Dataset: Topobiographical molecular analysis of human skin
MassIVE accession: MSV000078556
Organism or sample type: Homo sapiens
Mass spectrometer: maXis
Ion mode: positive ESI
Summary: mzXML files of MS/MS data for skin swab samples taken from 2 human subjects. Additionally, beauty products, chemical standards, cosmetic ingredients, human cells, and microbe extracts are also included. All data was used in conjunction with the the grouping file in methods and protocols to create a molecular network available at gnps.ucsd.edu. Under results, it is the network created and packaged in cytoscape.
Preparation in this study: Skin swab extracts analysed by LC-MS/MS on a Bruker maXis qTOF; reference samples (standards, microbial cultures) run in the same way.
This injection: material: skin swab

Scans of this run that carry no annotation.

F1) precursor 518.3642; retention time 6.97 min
ions = [(133.0849, 12), (177.1144, 10), (239.1474, 12), (421.3539, 100), (422.3577, 29), (423.3565, 8), (438.3780, 37), (439.3824, 11), (440.3857, 10), (443.3266, 9)]

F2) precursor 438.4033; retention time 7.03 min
ions = [(133.0853, 22), (177.1128, 29), (195.1179, 7), (221.1376, 14), (239.1470, 66), (240.1531, 14), (271.2633, 8), (315.2906, 7), (421.3532, 100), (422.3548, 48)]

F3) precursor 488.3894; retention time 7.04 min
ions = [(171.1113, 83), (179.1114, 92), (234.9920, 83), (314.2485, 79), (318.8576, 79), (334.8078, 79), (442.1884, 83), (457.3544, 100), (468.3942, 96), (486.3447, 58)]

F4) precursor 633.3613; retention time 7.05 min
ions = [(239.0841, 58), (241.2504, 65), (261.1069, 54), (265.1017, 56), (282.1024, 54), (383.8518, 60), (513.3445, 74), (513.3803, 60), (622.9344, 77), (631.4459, 100)]

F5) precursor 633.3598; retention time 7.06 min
ions = [(133.0877, 79), (177.1097, 41), (296.1926, 36), (513.3760, 100), (514.3832, 38), (529.3696, 36), (553.4305, 49), (554.4243, 37), (623.9474, 60), (631.4442, 47)]

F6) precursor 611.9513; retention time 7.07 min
ions = [(133.0844, 16), (135.0883, 12), (227.1919, 11), (531.3865, 100), (532.3864, 67), (533.3932, 21), (600.9548, 11), (609.3537, 18), (609.4377, 35), (609.9351, 38)]

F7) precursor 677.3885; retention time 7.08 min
ions = [(337.1090, 63), (338.1046, 28), (365.1328, 100), (366.1397, 29), (557.4016, 100), (558.4062, 28), (597.4613, 32), (598.4752, 26), (674.4293, 28), (675.4711, 69)]

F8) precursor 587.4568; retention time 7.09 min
ions = [(291.9582, 51), (311.1972, 53), (359.1959, 73), (509.4069, 60), (510.4062, 60), (525.5778, 51), (570.9332, 58), (578.9130, 100), (579.9231, 73), (585.3218, 53)]

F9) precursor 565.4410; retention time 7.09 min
ions = [(102.0708, 27), (133.0838, 63), (144.0741, 25), (177.0925, 23), (548.3805, 24), (556.8981, 54), (557.4044, 100), (557.8943, 31), (560.3817, 25), (563.3849, 29)]

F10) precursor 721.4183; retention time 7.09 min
ions = [(195.0611, 21), (239.0927, 18), (342.2044, 18), (351.7478, 18), (481.4010, 17), (601.4280, 100), (602.4298, 32), (620.4395, 24), (642.5099, 19), (671.4411, 17)]

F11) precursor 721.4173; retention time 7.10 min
ions = [(245.1324, 32), (283.1121, 41), (315.3105, 32), (508.2745, 38), (557.3956, 34), (601.4297, 99), (602.4377, 100), (620.4431, 59), (621.4458, 78), (718.7559, 35)]

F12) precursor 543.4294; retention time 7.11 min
ions = [(133.0860, 42), (177.1091, 29), (265.1610, 21), (492.8624, 26), (495.8547, 21), (534.8833, 100), (535.3879, 30), (535.8903, 39), (536.3952, 24), (537.8653, 25)]

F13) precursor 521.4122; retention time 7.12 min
ions = [(414.7624, 12), (470.8489, 9), (472.8264, 22), (475.3025, 10), (504.3584, 16), (512.8714, 100), (513.3694, 49), (513.8755, 10), (515.3456, 13), (515.8529, 15)]

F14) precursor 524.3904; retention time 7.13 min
ions = [(331.1678, 19), (512.8696, 57), (513.3700, 63), (513.8812, 32), (515.3496, 35), (515.8474, 33), (521.3864, 100), (521.8869, 94), (522.3923, 30), (522.8854, 19)]

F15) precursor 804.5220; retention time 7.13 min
ions = [(289.1960, 9), (326.2706, 10), (403.0004, 10), (405.2347, 12), (689.4813, 16), (690.4731, 8), (704.5400, 9), (707.4948, 100), (708.4968, 37), (709.4850, 8)]

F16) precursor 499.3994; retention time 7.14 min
ions = [(133.0860, 25), (329.2942, 17), (395.2340, 19), (448.3353, 26), (450.8137, 28), (490.8560, 100), (491.3606, 91), (491.8633, 32), (493.3336, 27), (493.8399, 36)]

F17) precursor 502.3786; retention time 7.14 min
ions = [(421.1944, 30), (439.2021, 20), (490.8618, 50), (491.3623, 32), (491.8594, 27), (493.3387, 34), (494.3321, 21), (499.3712, 70), (499.8733, 100), (500.3765, 29)]

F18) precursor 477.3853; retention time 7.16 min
ions = [(133.0881, 10), (188.1015, 7), (370.7316, 12), (439.1668, 10), (468.8436, 100), (469.3473, 49), (469.8487, 9), (470.3539, 11), (471.3222, 44), (471.8248, 24)]

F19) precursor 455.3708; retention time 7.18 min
ions = [(133.0874, 21), (340.2111, 11), (348.7199, 12), (351.1991, 16), (446.8329, 100), (447.3295, 34), (447.8332, 12), (449.3122, 53), (449.8096, 12), (450.3194, 12)]

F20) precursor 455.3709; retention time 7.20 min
ions = [(340.2122, 23), (348.7185, 30), (438.3187, 17), (446.8316, 100), (447.3311, 63), (447.8322, 28), (448.3304, 17), (449.3120, 58), (449.8113, 40), (450.3121, 14)]

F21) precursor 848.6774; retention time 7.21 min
ions = [(131.0952, 35), (133.0864, 57), (157.1065, 36), (177.1103, 45), (339.1107, 36), (590.4890, 36), (599.5676, 36), (815.6104, 36), (831.6030, 100), (832.6074, 54)]

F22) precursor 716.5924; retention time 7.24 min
ions = [(115.1082, 40), (135.0814, 35), (173.1567, 73), (175.1321, 35), (231.1938, 54), (232.2027, 52), (330.3124, 38), (699.5341, 100), (700.5285, 40), (701.5384, 41)]

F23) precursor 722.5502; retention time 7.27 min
ions = [(133.0865, 34), (173.1145, 64), (267.1654, 36), (438.5213, 36), (521.3786, 36), (535.4914, 41), (716.7314, 36), (717.4502, 39), (718.5580, 50), (719.5541, 100)]

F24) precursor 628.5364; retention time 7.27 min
ions = [(177.1125, 52), (283.2635, 30), (284.2692, 40), (285.2804, 31), (327.2095, 28), (329.3120, 23), (353.2197, 26), (611.4802, 100), (612.4776, 65), (613.4762, 45)]

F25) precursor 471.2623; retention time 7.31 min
ions = [(133.0808, 33), (142.9384, 50), (155.0994, 41), (161.1291, 36), (195.1242, 100), (218.1966, 39), (269.1710, 33), (347.3131, 34), (351.1996, 33), (391.2860, 50)]

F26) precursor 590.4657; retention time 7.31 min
ions = [(192.1495, 46), (283.2605, 100), (369.2971, 62), (412.2524, 42), (519.3039, 50), (536.3015, 44), (578.8769, 50), (587.4733, 56), (587.5071, 50), (588.3721, 44)]

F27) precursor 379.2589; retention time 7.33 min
ions = [(157.0268, 6), (176.0550, 8), (177.0684, 13), (203.0731, 17), (204.0821, 27), (205.0801, 9), (232.0778, 35), (233.0754, 6), (250.0868, 100), (251.0881, 23)]

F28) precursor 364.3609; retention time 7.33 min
ions = [(151.0967, 30), (177.0744, 20), (179.0849, 19), (182.0905, 18), (203.0735, 45), (232.0747, 100), (243.1078, 23), (250.0861, 63), (319.2874, 22), (353.6966, 21)]

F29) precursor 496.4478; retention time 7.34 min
ions = [(133.0855, 19), (177.1113, 18), (241.2568, 8), (283.1739, 28), (284.1766, 11), (285.2774, 15), (414.3182, 7), (479.3942, 100), (480.3982, 33), (481.3976, 8)]

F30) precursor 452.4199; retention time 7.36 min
ions = [(133.0870, 16), (157.1224, 7), (239.1487, 39), (240.1494, 9), (285.2751, 9), (367.1833, 10), (370.2950, 8), (435.3672, 100), (436.3714, 27), (437.3683, 9)]

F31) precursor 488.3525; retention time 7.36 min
ions = [(133.0876, 10), (135.0813, 7), (141.1158, 7), (195.1214, 12), (391.3411, 100), (392.3442, 44), (397.1941, 7), (399.1992, 8), (408.3711, 9), (445.1703, 7)]

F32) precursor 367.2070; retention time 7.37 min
ions = [(144.9941, 8), (151.0934, 12), (243.0976, 9), (290.3092, 6), (365.1370, 100)]

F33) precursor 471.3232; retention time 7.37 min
ions = [(95.0840, 5), (133.0859, 25), (151.0922, 6), (195.1211, 22), (196.1302, 10), (391.3406, 100), (392.3482, 17), (393.3413, 6), (418.1996, 6), (469.3134, 10)]

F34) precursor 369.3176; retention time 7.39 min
ions = [(123.1188, 53), (129.9822, 44), (139.0124, 51), (211.2362, 69), (213.7818, 47), (227.1260, 44), (367.1334, 73), (367.1860, 100)]

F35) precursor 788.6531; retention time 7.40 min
ions = [(115.1084, 33), (117.0918, 25), (173.1536, 100), (231.1958, 44), (289.2405, 31), (309.2339, 23), (311.2914, 22), (347.2783, 21), (771.5806, 37), (772.5759, 21)]

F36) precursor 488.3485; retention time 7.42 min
ions = [(185.1129, 7), (195.1199, 9), (217.9467, 9), (283.2634, 11), (285.2768, 8), (301.2190, 7), (391.3414, 100), (392.3465, 33), (413.1040, 7), (485.3777, 7)]

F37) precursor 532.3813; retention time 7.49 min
ions = [(133.0858, 5), (239.1496, 12), (435.3668, 100), (436.3721, 35), (437.3706, 7), (452.3966, 27), (453.3981, 13), (457.3492, 7)]

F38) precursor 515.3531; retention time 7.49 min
ions = [(133.0877, 12), (180.0895, 7), (221.1408, 7), (239.1505, 38), (309.2817, 7), (344.2191, 7), (429.3072, 7), (435.3657, 100), (436.3721, 33), (515.3607, 8)]

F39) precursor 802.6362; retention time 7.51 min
ions = [(133.0822, 9), (207.1367, 8), (227.2399, 8), (283.2609, 100), (284.2669, 28), (363.2238, 8), (501.2753, 8), (551.2975, 12), (603.3077, 8), (785.5646, 15)]

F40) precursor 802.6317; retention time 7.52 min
ions = [(115.1110, 8), (133.0840, 11), (133.1038, 9), (204.0124, 8), (233.1693, 12), (265.1740, 8), (283.2619, 100), (284.2695, 15), (603.3298, 11), (785.5635, 13)]

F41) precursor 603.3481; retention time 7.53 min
ions = [(146.1000, 56), (151.1485, 58), (173.1198, 56), (211.1157, 78), (238.2032, 69), (244.1218, 56), (309.1417, 61), (483.3702, 61), (524.4568, 100), (539.9499, 67)]

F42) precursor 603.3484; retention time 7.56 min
ions = [(142.9386, 43), (149.0212, 29), (262.2007, 32), (285.2752, 40), (390.1767, 28), (458.3589, 34), (479.3354, 28), (523.4206, 66), (524.4583, 100), (558.3290, 31)]

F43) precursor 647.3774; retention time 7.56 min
ions = [(142.9368, 42), (149.0149, 37), (239.0859, 62), (283.1055, 52), (337.1091, 40), (345.8699, 45), (435.2993, 38), (527.3882, 100), (528.4005, 42), (643.8870, 45)]

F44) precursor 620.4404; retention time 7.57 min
ions = [(132.9891, 7), (215.8974, 9), (289.1893, 10), (339.2867, 10), (523.4227, 24), (524.4258, 27), (540.4467, 100), (541.4524, 13), (545.4028, 11), (578.7935, 9)]

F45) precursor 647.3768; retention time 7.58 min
ions = [(142.9355, 31), (239.0845, 32), (265.1034, 44), (337.0987, 59), (365.1319, 32), (391.2728, 32), (527.3895, 100), (528.3977, 67), (568.4526, 52), (569.4823, 43)]

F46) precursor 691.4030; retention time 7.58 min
ions = [(133.0853, 27), (150.0822, 26), (234.0756, 26), (309.1241, 27), (339.1510, 30), (441.7748, 26), (571.4135, 100), (591.4389, 27), (688.5405, 34), (689.4825, 53)]

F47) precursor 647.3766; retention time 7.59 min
ions = [(142.9385, 35), (239.0871, 37), (265.1053, 26), (337.1075, 28), (371.2284, 26), (527.3914, 100), (528.3953, 26), (543.3807, 38), (567.4432, 46), (568.4863, 26)]

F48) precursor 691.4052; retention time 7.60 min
ions = [(177.1081, 12), (347.2700, 13), (364.2130, 13), (370.9024, 13), (391.2886, 14), (571.4201, 100), (572.4210, 37), (573.4225, 12), (590.4409, 14), (689.4957, 19)]

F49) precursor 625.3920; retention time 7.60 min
ions = [(112.9940, 6), (283.2629, 28), (542.4480, 6), (545.4041, 100), (546.4031, 27), (547.3985, 7), (562.7201, 6), (578.8934, 6), (609.4583, 15), (621.8132, 7)]

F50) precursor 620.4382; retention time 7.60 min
ions = [(222.1436, 8), (283.2658, 9), (523.4181, 52), (524.4221, 8), (540.4467, 100), (541.4500, 24), (542.4444, 9), (545.3974, 13), (568.3952, 15), (571.3934, 8)]

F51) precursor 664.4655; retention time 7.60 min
ions = [(237.1486, 9), (295.6929, 11), (516.3065, 9), (567.4484, 27), (568.4558, 14), (584.4752, 100), (585.4769, 63), (586.4777, 19), (589.4285, 28), (658.9633, 14)]

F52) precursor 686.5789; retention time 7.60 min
ions = [(177.1161, 7), (182.0878, 6), (221.1343, 6), (233.0741, 6), (239.0892, 6), (474.2903, 7), (571.4147, 26), (589.4291, 100), (590.4330, 46), (669.5154, 12)]

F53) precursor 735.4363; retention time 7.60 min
ions = [(99.0543, 13), (155.0994, 13), (203.1612, 14), (613.7437, 18), (615.4436, 100), (616.4444, 26), (633.4378, 20), (634.4528, 26), (647.3508, 15), (655.4376, 13)]

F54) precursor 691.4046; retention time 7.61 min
ions = [(195.0584, 19), (239.0843, 24), (265.1035, 17), (287.1452, 24), (568.4935, 16), (571.4205, 100), (572.4194, 32), (591.4374, 15), (611.4656, 24), (612.5004, 16)]

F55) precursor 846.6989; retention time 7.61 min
ions = [(115.1088, 47), (173.1522, 100), (231.1958, 51), (232.2005, 55), (461.2575, 39), (480.4108, 36), (766.5280, 38), (815.1277, 48), (829.6268, 76), (830.6266, 56)]

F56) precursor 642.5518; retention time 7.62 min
ions = [(133.0853, 59), (190.8372, 26), (233.0820, 27), (315.2362, 28), (341.7776, 25), (371.2318, 25), (524.8391, 25), (592.8876, 35), (625.4880, 100), (626.4943, 46)]

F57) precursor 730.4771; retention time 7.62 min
ions = [(197.1506, 7), (233.1792, 6), (265.1037, 7), (314.2169, 6), (505.3337, 7), (615.4433, 33), (633.4551, 100), (634.4597, 39), (635.4639, 25), (723.9641, 7)]

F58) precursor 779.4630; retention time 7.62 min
ions = [(287.1405, 23), (395.0020, 22), (521.8964, 23), (615.4423, 27), (659.4693, 100), (660.4781, 51), (661.4705, 25), (678.4846, 38), (679.4886, 31), (699.5214, 24)]

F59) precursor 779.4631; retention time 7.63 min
ions = [(195.0625, 13), (239.0839, 19), (283.1080, 15), (656.5298, 16), (659.4766, 100), (660.4769, 45), (677.4819, 14), (678.4821, 28), (679.4871, 15), (692.3702, 13)]

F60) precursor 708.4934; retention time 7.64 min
ions = [(344.8757, 9), (365.1368, 28), (464.5212, 9), (611.4805, 16), (612.5030, 11), (628.4980, 100), (629.5056, 39), (630.5142, 17), (633.4530, 22), (706.4006, 9)]

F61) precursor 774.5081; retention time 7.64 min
ions = [(659.4733, 7), (677.4819, 100), (678.4852, 40), (679.4870, 5)]

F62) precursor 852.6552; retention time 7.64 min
ions = [(117.0869, 21), (141.1607, 20), (323.2000, 21), (337.1037, 21), (760.5717, 42), (773.3859, 32), (848.6487, 100), (849.3671, 21), (849.6584, 63), (850.6609, 25)]

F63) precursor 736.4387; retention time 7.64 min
ions = [(177.1135, 13), (239.0857, 10), (271.1775, 9), (283.1109, 11), (527.3998, 10), (615.4453, 100), (616.4518, 69), (617.4515, 11), (635.4580, 13), (637.4692, 11)]

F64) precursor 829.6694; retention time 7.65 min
ions = [(115.1120, 33), (117.0894, 11), (173.1530, 100), (174.1583, 14), (175.1323, 15), (231.1963, 54), (233.1732, 14), (289.2382, 14), (347.2773, 14), (349.2594, 14)]

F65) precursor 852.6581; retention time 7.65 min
ions = [(232.1936, 20), (273.1586, 17), (563.3738, 18), (593.5609, 20), (621.4301, 20), (735.8163, 18), (760.5721, 56), (848.6580, 100), (849.5614, 17), (849.6518, 32)]

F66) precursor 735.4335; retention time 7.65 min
ions = [(111.0434, 12), (124.9921, 12), (239.0888, 18), (615.4453, 100), (616.4460, 28), (617.4532, 17), (634.4570, 29), (635.4696, 42), (655.4987, 27), (671.6982, 12)]

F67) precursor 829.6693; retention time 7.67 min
ions = [(115.1121, 26), (116.1172, 5), (159.1380, 5), (173.1530, 100), (174.1571, 14), (175.1345, 5), (231.1954, 35), (233.1750, 6), (289.2370, 8), (483.3597, 4)]

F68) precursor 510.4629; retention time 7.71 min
ions = [(211.2434, 16), (283.1746, 24), (339.2953, 12), (343.3201, 14), (405.3659, 12), (406.2378, 12), (441.2294, 10), (493.4095, 100), (494.4170, 43), (495.4138, 14)]

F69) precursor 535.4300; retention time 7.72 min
ions = [(124.0873, 28), (133.0891, 56), (209.9532, 26), (290.2452, 29), (473.1858, 31), (496.2004, 26), (507.4325, 27), (526.8893, 92), (527.3869, 100), (529.3616, 37)]

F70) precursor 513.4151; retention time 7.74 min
ions = [(344.7467, 10), (392.7491, 15), (502.8700, 10), (504.8735, 100), (505.3732, 55), (505.8787, 34), (507.3496, 31), (507.8526, 24), (508.3553, 14), (510.3844, 14)]

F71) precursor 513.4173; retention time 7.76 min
ions = [(157.1222, 18), (221.1463, 14), (503.3712, 17), (504.8724, 100), (505.3779, 38), (505.8839, 20), (506.3696, 16), (507.3512, 24), (510.3895, 22), (511.3936, 21)]

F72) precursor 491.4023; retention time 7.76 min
ions = [(89.0589, 9), (133.0847, 13), (313.3050, 10), (370.7340, 12), (469.3374, 9), (482.8585, 100), (483.3602, 29), (483.8632, 20), (485.3409, 35), (485.8328, 15)]

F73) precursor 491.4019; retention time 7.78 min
ions = [(133.0875, 12), (177.1101, 16), (362.7235, 15), (439.3503, 10), (481.2591, 11), (482.8592, 100), (483.3607, 58), (483.8610, 26), (485.3391, 44), (485.8383, 13)]

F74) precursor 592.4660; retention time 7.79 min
ions = [(124.0802, 45), (252.1672, 45), (338.1266, 49), (395.2076, 45), (418.7853, 49), (475.9893, 49), (583.9272, 98), (584.4232, 100), (586.3962, 71), (589.3915, 59)]

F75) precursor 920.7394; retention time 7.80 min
ions = [(185.9458, 32), (319.9399, 40), (321.9323, 49), (341.9406, 52), (453.9522, 40), (545.9529, 42), (565.9631, 58), (657.9661, 49), (677.9800, 100), (789.9871, 98)]

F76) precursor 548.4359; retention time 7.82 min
ions = [(124.0759, 15), (212.1512, 15), (414.7552, 23), (507.1548, 20), (528.5079, 14), (539.8931, 39), (540.3977, 100), (540.8995, 15), (541.4035, 15), (543.8979, 15)]

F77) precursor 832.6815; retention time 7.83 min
ions = [(127.1127, 27), (175.1347, 48), (337.1237, 33), (350.4178, 36), (371.2321, 27), (519.2612, 28), (577.3260, 28), (815.6094, 55), (816.6221, 100), (829.6613, 44)]

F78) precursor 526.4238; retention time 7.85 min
ions = [(133.0859, 16), (177.1141, 22), (393.2500, 19), (485.2510, 16), (517.8784, 100), (518.3802, 90), (520.3638, 19), (520.8666, 22), (523.3519, 14), (524.4315, 23)]

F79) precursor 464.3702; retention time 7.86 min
ions = [(115.1112, 26), (117.0916, 13), (173.1535, 31), (174.1589, 11), (185.1375, 13), (231.1961, 12), (272.1969, 12), (369.2563, 10), (383.3120, 100), (384.3153, 45)]

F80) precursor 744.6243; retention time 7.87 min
ions = [(117.0909, 39), (173.1524, 26), (175.1295, 44), (177.1127, 24), (231.1949, 51), (398.2448, 29), (405.3344, 25), (503.3115, 32), (727.5530, 100), (728.5621, 24)]

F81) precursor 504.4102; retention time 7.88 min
ions = [(133.0838, 20), (370.7328, 19), (406.3557, 14), (422.3859, 15), (427.3371, 37), (495.8672, 100), (496.3676, 44), (496.8730, 16), (498.3425, 45), (498.8530, 16)]

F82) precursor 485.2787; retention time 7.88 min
ions = [(131.0655, 70), (142.9410, 60), (143.0662, 72), (188.1033, 65), (195.1239, 100), (199.1252, 67), (210.1201, 65), (310.1876, 62), (341.2044, 60), (406.3837, 90)]

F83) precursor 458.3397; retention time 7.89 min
ions = [(115.1105, 11), (117.0914, 5), (133.0852, 7), (151.0963, 36), (173.1530, 13), (231.1946, 8), (289.2363, 6), (361.3318, 100), (362.3344, 21), (363.3366, 6)]

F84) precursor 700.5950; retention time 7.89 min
ions = [(123.9430, 19), (133.0839, 19), (177.1084, 31), (221.1362, 22), (313.2980, 24), (459.2702, 26), (485.2516, 19), (670.5345, 19), (683.5324, 100), (684.5309, 30)]

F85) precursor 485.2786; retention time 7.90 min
ions = [(408.8165, 43), (473.8538, 77), (474.3590, 100), (474.8477, 30), (475.3531, 33), (476.3317, 92), (476.8443, 60), (481.2536, 37), (482.3749, 37), (482.8715, 74)]

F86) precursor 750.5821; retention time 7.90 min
ions = [(117.0914, 59), (173.1525, 77), (231.1953, 100), (241.1982, 39), (243.1722, 39), (269.7165, 99), (270.2160, 55), (298.7379, 85), (467.7021, 41), (744.0695, 51)]

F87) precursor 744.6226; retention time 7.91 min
ions = [(115.1121, 40), (133.0872, 47), (173.1546, 100), (175.1309, 40), (231.1918, 68), (347.2757, 59), (353.2117, 36), (485.2495, 55), (727.5560, 51), (728.5536, 35)]

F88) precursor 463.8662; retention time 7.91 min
ions = [(115.1119, 22), (173.1532, 37), (231.1965, 22), (243.1746, 16), (383.3134, 100), (384.3148, 38), (452.8501, 29), (454.3248, 15), (455.3268, 65), (455.8293, 36)]

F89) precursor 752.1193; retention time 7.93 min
ions = [(115.1099, 100), (117.0891, 87), (165.0827, 38), (173.1544, 99), (231.1948, 33), (718.9112, 36), (743.0584, 42), (748.0234, 35), (750.5184, 33), (750.5777, 42)]

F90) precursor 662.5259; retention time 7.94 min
ions = [(145.1192, 51), (145.1428, 51), (155.0996, 62), (175.1375, 100), (358.3637, 54), (470.0530, 56), (493.9489, 56), (642.4988, 51), (658.8788, 54), (659.5417, 97)]

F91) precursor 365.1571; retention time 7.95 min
ions = [(243.0986, 100), (263.2191, 40)]

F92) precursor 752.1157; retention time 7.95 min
ions = [(115.1117, 87), (117.0886, 35), (173.1548, 100), (231.1919, 38), (233.1733, 47), (338.2330, 41), (365.1324, 49), (429.1014, 38), (743.5664, 57), (749.4141, 43)]

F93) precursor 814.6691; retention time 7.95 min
ions = [(133.0947, 78), (139.0781, 72), (193.8761, 84), (297.1241, 59), (333.1697, 62), (357.1529, 66), (441.2782, 66), (573.2921, 81), (619.7139, 72), (797.6082, 100)]

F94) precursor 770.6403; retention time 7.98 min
ions = [(133.0868, 52), (161.1241, 31), (177.1106, 28), (219.1168, 26), (265.1642, 31), (339.3254, 38), (365.2346, 27), (753.5734, 98), (754.5768, 100), (754.6472, 27)]

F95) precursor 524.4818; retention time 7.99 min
ions = [(117.0896, 5), (133.0863, 11), (221.1387, 6), (283.1759, 18), (313.3085, 11), (314.3203, 5), (357.3356, 7), (507.4235, 100), (508.4259, 35), (509.4323, 11)]

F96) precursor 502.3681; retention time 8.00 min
ions = [(195.1215, 12), (405.3573, 100), (406.3604, 23), (407.3613, 7), (422.3815, 5), (423.3651, 5)]

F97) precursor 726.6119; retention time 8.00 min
ions = [(97.1011, 23), (159.0613, 28), (177.1128, 49), (196.1273, 24), (231.1918, 23), (337.0962, 27), (709.5375, 100), (710.5495, 62), (711.5609, 26), (723.3146, 25)]

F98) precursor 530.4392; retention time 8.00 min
ions = [(117.0924, 32), (142.9387, 42), (188.1087, 32), (239.1501, 44), (276.1470, 32), (287.1909, 28), (318.2509, 33), (439.1460, 29), (450.4134, 100), (452.4125, 33)]

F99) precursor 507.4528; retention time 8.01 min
ions = [(133.0853, 12), (196.1273, 5), (283.1709, 6), (427.3404, 100), (428.3414, 28), (429.3463, 5)]

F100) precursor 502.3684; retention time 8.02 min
ions = [(133.0861, 6), (195.1211, 11), (405.3575, 100), (406.3618, 35), (407.3644, 5), (422.3825, 9)]
